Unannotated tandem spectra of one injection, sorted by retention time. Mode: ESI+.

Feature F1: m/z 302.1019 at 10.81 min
(256.0947 100)
(302.1000 77)
(284.0895 30)
(256.1161 23)
(228.1003 9)
(214.0860 7)
(242.0789 5)
(274.1051 4)

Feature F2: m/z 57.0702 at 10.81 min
(53.0025 100)

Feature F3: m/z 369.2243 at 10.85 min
(369.2242 100)
(161.1321 3)
(147.1173 3)
(136.0754 3)
(184.0781 3)
(126.0912 3)
(150.0544 3)
(109.1011 3)
(135.1165 3)
(84.0807 3)
(323.1974 2)
(122.0601 2)
(305.1850 2)
(164.0696 2)

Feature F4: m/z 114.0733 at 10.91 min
(91.0574 100)
(72.9371 26)
(73.0468 23)
(90.9477 17)
(72.0808 4)
(108.9583 4)

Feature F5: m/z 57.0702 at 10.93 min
(53.0025 100)

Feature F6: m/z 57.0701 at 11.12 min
(53.0026 100)

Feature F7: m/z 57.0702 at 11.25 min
(53.0026 100)

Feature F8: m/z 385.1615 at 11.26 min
(385.1619 100)
(367.3361 1)
(92.0813 1)
(367.2142 1)
(182.0815 1)
(126.0913 1)
(183.0831 1)
(83.0856 1)
(159.1172 1)
(159.0414 1)
(96.9640 1)

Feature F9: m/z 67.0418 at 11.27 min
(65.0388 100)
(53.0024 37)

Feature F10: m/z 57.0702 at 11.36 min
(53.0025 100)

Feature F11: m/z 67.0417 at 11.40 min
(65.0387 100)
(53.0025 23)
(65.1607 14)

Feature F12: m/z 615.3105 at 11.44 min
(615.3155 100)
(490.2306 24)
(491.2382 16)
(325.1519 12)
(492.2471 12)
(202.0839 10)
(366.1544 10)
(313.1524 7)
(315.1670 6)
(327.1661 4)
(365.1462 4)
(571.3260 3)
(367.1607 3)
(446.2404 3)

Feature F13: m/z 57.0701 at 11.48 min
(53.0025 100)

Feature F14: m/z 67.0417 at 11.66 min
(65.0388 100)
(53.0026 28)
(52.6838 13)
(63.5426 12)

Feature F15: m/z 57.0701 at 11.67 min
(53.0025 100)

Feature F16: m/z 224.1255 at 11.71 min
(224.1257 100)
(178.0860 11)
(164.0702 7)
(199.0453 7)
(62.0371 6)
(145.0219 6)
(70.0458 6)
(69.0701 5)

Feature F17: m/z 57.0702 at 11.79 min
(53.0026 100)

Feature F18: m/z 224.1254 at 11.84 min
(164.0705 100)
(224.1249 53)
(178.0866 16)
(206.0814 7)
(124.0754 6)

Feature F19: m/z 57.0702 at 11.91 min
(53.0026 100)

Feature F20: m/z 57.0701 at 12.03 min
(53.0026 100)

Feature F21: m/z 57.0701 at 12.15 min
(53.0026 100)

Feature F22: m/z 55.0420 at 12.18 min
(55.0420 100)
(53.0389 69)
(53.0026 36)
(51.0233 3)

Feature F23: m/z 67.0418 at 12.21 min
(65.0388 100)
(53.0025 41)
(53.2971 30)
(58.7258 27)
(58.7289 26)
(53.0966 25)

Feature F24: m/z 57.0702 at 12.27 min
(53.0025 100)

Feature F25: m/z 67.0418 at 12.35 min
(65.0388 100)
(53.0026 30)
(51.2368 22)
(56.6759 22)

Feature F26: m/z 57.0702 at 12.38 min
(53.0026 100)

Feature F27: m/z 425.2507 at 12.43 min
(425.2495 100)
(113.0706 2)
(327.2256 2)
(184.0734 2)
(95.0853 1)
(126.0909 1)
(371.2176 1)
(109.1006 1)
(175.9077 1)
(363.7307 1)
(303.2650 1)
(270.0510 1)
(55.0548 1)
(72.9819 1)

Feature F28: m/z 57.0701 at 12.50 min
(53.0026 100)

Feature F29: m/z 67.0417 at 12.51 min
(65.0387 100)
(56.6827 18)
(51.4491 18)
(53.4123 17)

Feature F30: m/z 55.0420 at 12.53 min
(55.0420 100)
(53.0389 69)
(53.0026 31)

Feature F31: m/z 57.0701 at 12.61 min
(53.0027 100)

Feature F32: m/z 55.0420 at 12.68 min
(55.0420 100)
(53.0389 64)
(53.0026 32)

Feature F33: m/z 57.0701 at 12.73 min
(53.0026 100)

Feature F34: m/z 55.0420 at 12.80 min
(55.0420 100)
(53.0389 63)
(53.0026 30)
(51.0233 3)

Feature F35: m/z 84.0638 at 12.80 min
(56.0498 100)
(74.9122 23)

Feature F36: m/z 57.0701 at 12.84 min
(53.0024 100)

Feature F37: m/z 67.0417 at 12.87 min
(65.0388 100)
(53.0025 33)
(65.4529 13)

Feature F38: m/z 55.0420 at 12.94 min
(55.0420 100)
(53.0389 60)
(53.0026 33)
(51.0234 4)

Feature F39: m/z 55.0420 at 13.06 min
(55.0420 100)
(53.0389 65)
(53.0026 31)
(51.0233 3)

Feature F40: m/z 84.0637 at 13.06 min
(56.0498 100)
(64.0451 22)
(60.0511 22)

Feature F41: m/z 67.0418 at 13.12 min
(65.0387 100)
(64.5183 27)
(53.0026 25)
(53.0139 23)
(55.9364 19)

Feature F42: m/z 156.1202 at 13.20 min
(105.0730 100)
(133.1043 35)
(114.9647 25)
(113.9635 24)
(72.9371 19)
(96.0523 16)
(132.9769 16)
(131.9741 15)
(90.9476 13)
(77.0416 8)
(73.9374 8)
(91.9479 7)
(95.0490 6)
(123.0834 4)

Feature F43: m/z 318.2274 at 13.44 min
(92.0802 100)
(237.1846 78)
(256.2633 73)
(300.2038 66)
(272.1649 49)
(300.2365 43)
(175.1965 34)
(146.0113 34)

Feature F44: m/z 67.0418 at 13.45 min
(65.0388 100)
(53.0026 34)
(63.6817 17)

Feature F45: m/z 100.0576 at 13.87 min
(77.0417 100)
(93.0366 42)
(79.0210 23)
(100.0577 17)
(59.0314 14)
(61.0106 13)
(75.0261 12)
(81.0002 9)
(95.0158 7)
(62.9899 7)

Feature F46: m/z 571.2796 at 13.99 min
(286.1435 100)
(184.0733 33)
(201.0548 18)
(286.1747 7)
(86.0964 5)

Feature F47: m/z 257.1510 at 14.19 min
(257.1509 100)
(175.1487 6)
(161.1324 6)
(133.1017 6)
(147.1168 6)
(91.9537 5)
(121.1013 5)
(57.0736 4)

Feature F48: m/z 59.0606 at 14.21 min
(59.0606 100)
(59.0687 45)
(59.0493 17)

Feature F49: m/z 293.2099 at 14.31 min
(293.2089 100)
(275.1997 10)
(220.1077 8)
(119.0848 7)
(179.9952 7)
(81.0701 7)
(121.1008 7)
(87.0096 6)
(58.9359 6)

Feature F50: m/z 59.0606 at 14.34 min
(59.0606 100)
(50.1943 2)

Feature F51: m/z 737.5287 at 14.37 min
(184.0733 100)
(554.4692 17)

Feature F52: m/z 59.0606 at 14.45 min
(59.0606 100)
(59.0687 29)
(59.0494 17)

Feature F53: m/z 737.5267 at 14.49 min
(184.0733 100)
(554.4697 21)

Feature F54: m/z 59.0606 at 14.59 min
(59.0606 100)
(54.7759 2)
(51.2767 2)
(51.2665 2)

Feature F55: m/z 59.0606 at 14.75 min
(59.0606 100)
(59.0688 20)
(59.0493 20)

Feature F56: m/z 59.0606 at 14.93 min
(59.0606 100)
(59.0687 37)
(59.0494 26)

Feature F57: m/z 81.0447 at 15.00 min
(54.0342 100)
(81.0449 50)
(79.0542 5)

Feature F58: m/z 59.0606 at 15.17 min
(59.0606 100)
(59.0494 24)
(59.0687 18)

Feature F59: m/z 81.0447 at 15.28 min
(54.0342 100)
(81.0449 43)

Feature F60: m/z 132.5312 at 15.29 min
(98.0073 100)
(89.0019 78)
(117.9595 21)
(107.0125 11)
(97.0095 10)
(88.0042 10)
(86.0964 7)
(110.0255 5)
(118.9675 4)

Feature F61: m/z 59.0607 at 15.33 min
(59.0606 100)
(59.0687 37)
(59.0494 20)

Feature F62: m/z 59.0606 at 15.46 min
(59.0606 100)
(59.0687 30)
(59.0494 21)

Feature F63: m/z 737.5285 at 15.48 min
(184.0733 100)
(554.4691 18)

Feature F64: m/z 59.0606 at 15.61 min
(59.0606 100)
(52.3616 3)
(54.3458 3)

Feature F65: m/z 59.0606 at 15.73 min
(59.0606 100)
(53.7280 4)
(50.5679 4)

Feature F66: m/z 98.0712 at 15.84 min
(98.0713 100)
(57.0451 17)
(70.0650 16)
(56.0497 13)
(81.0446 8)
(56.0372 6)
(71.0685 6)
(55.0544 4)

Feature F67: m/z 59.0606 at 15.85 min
(59.0607 100)
(52.8236 4)
(55.9258 4)

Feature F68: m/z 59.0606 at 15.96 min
(59.0606 100)
(59.0687 34)
(59.0494 24)
(59.5308 3)

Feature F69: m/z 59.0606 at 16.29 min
(59.0605 100)
(59.0687 33)
(59.0494 26)

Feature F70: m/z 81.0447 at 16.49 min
(54.0342 100)
(81.0449 41)

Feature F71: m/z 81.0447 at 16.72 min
(54.0342 100)
(81.0448 47)

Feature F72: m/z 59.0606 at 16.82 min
(59.0606 100)
(53.2448 4)

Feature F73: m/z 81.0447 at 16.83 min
(54.0342 100)
(81.0448 41)

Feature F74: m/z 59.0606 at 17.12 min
(59.0606 100)
(59.0687 28)
(59.0495 26)
(59.5076 4)
(59.2817 3)

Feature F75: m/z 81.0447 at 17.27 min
(54.0342 100)
(81.0449 42)
(79.0541 6)

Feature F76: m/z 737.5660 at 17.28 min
(737.5693 100)
(184.0733 65)
(554.4708 12)
(701.5468 8)
(353.2298 7)
(81.9522 5)
(335.2199 3)

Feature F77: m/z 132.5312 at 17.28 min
(98.0073 100)
(89.0019 67)
(117.9593 17)
(107.0124 13)
(97.0095 9)
(110.0254 9)
(88.0042 8)
(119.0308 6)
(101.0102 5)
(118.9677 5)
(105.0699 4)

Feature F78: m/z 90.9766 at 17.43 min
(88.0040 100)
(89.0019 60)
(57.9351 48)
(65.0386 42)

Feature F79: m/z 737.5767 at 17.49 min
(737.5692 100)
(184.0733 62)
(554.4706 11)
(701.5474 9)
(353.2296 6)
(81.9521 5)

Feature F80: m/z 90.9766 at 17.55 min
(88.0042 100)
(57.9349 76)
(65.0387 56)
(89.0020 50)
(59.9306 25)

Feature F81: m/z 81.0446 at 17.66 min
(54.0342 100)
(81.0449 45)
(79.0542 6)

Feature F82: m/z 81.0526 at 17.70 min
(81.0528 100)
(54.0342 43)
(79.0543 6)
(53.0388 2)

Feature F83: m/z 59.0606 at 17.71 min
(59.0606 100)
(54.0013 3)

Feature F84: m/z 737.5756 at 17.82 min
(737.5696 100)
(184.0733 42)
(701.5472 10)
(554.4684 8)
(353.2282 7)
(81.9521 5)
(317.2096 2)
(81.9469 2)
(86.0963 2)

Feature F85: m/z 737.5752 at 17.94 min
(737.5705 100)
(184.0734 45)
(701.5459 14)
(554.4686 8)
(353.2296 7)
(81.9522 4)
(81.9471 3)
(317.2098 2)

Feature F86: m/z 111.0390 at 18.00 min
(97.0096 100)
(88.0042 77)
(106.0148 12)
(109.0276 4)

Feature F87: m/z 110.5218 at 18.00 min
(97.0095 100)
(87.0040 82)
(88.0042 76)
(96.0093 14)
(106.0147 10)
(81.9045 5)

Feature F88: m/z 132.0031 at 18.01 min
(62.9293 100)
(97.0095 91)
(121.9661 84)
(88.0042 73)
(90.9766 63)
(98.0072 57)
(89.0019 44)
(115.9641 21)
(100.0243 16)
(117.9596 13)
(118.0344 10)
(106.0148 9)
(116.9719 7)
(107.0126 7)

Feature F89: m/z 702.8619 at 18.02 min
(226.9513 100)
(362.9258 21)
(158.9640 15)
(90.9764 10)
(430.9133 6)
(294.9386 6)

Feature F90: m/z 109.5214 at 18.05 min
(87.0040 100)
(96.0092 27)
(86.0063 4)

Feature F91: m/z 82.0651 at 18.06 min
(56.9651 100)
(71.0291 13)
(80.0343 7)
(82.0650 4)

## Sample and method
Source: Homo sapiens
Treatment: vegan diet
Material: stool
Method: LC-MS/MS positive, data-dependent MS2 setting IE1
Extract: wet
Data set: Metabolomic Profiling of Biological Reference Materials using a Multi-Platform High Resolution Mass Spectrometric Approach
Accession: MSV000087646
